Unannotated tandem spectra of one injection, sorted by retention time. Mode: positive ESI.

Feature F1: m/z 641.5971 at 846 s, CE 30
302.8009/100%
386.3416/96%
302.7808/88%
358.3095/71%
560.1913/48%
59.9301/47%
75.9553/44%
585.2567/43%
424.2411/43%
445.0942/43%
125.9582/41%
274.0991/40%
273.7603/39%
75.9246/37%
103.9292/36%
63.0067/36%
127.0949/35%

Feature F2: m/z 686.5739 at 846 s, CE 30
386.3410/100%
358.3098/69%
387.3444/69%
385.3289/49%
105.0702/40%
302.7920/30%
384.3253/25%
239.0315/19%
78.0844/17%
182.0830/17%
349.4289/17%
93.9503/16%
130.0268/16%
124.0827/15%

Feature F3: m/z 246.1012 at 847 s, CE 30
211.8188/100%
84.9601/65%
211.8069/34%
163.0275/33%
143.9966/26%
125.9860/24%
223.2745/18%
133.0883/16%
69.9013/16%

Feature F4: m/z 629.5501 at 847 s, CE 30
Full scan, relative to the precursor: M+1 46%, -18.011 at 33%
341.3044/100%
57.0705/98%
71.0860/93%
81.0702/80%
93.0702/76%
107.0856/62%
89.0599/57%
95.0857/55%
83.0859/44%
309.9885/40%
435.0832/38%
595.2543/36%
269.9847/31%
111.8682/31%

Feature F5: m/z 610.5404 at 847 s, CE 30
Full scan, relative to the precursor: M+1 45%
302.7965/100%
355.0706/29%
182.0693/27%
338.8548/26%
265.1967/25%
303.9556/24%
263.2006/24%
161.0871/23%
214.2027/22%
179.0815/21%

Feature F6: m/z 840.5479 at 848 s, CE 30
184.0731/100%
185.0770/18%
840.5455/12%
167.9796/11%
302.7961/11%
491.2525/11%
384.1006/8%
724.3632/8%
186.0768/8%
504.2763/8%
228.1930/8%
508.2761/7%
167.1108/7%
803.2803/7%
201.8298/6%

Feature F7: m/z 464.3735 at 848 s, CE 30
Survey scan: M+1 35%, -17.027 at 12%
211.0286/100%
302.7939/23%
62.0719/20%
292.8592/14%
406.8972/13%
228.0148/13%
164.8498/13%
276.1437/13%
388.8505/12%
54.9201/12%
197.8589/11%
212.1361/11%
55.0725/11%
89.8602/11%
62.9445/11%
66.9468/11%

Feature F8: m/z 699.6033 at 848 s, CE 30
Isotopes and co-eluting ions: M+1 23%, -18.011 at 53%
384.3260/100%
302.7938/94%
369.7988/54%
583.1726/54%
150.0995/51%
134.0510/48%
167.9493/47%
111.0058/44%

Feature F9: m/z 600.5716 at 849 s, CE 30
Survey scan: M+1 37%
262.2527/100%
89.0602/28%
302.7978/14%
401.7981/13%
327.8469/12%
250.2529/12%
112.9708/9%

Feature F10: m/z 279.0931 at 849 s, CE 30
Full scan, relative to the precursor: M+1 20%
279.0927/100%
149.0230/17%
219.0561/5%
121.1012/5%
167.8841/4%
109.1008/4%
195.0140/4%

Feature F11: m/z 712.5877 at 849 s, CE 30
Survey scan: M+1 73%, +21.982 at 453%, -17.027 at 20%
302.7914/100%
339.2885/53%
523.1268/43%
62.0448/41%
70.0574/38%
256.0533/38%
566.8780/36%
139.1744/34%
168.0196/34%
85.0181/31%

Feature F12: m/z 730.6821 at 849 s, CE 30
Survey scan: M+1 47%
386.3408/100%
384.3256/60%
105.0700/19%
302.7989/18%
401.3511/14%
403.3683/9%
355.2983/8%
701.0845/8%
184.0734/8%
357.0195/7%
455.0283/7%
679.4753/6%
511.1505/6%
429.7447/6%
705.9645/6%
269.2602/5%
232.8067/5%
215.1740/5%
220.8626/5%
192.9373/5%
119.0588/5%

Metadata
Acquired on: Thermo Q Exactive HF-X Orbitrap
Preparation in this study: Cells treated 24 h, MTBE/methanol lipid extraction with SPLASH LIPIDOMIX internal standard; reversed phase C30 LC, Q Exactive HF-X, polarity switching, MS 200-1400 m/z.
Run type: pooled QC
Method: data-dependent MS2, positive mode
This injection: material: Hep3B Cells; chromatography: Reversed phase; Thermo Accucore C30 (150 x 2.1mm,2.6um)
Title: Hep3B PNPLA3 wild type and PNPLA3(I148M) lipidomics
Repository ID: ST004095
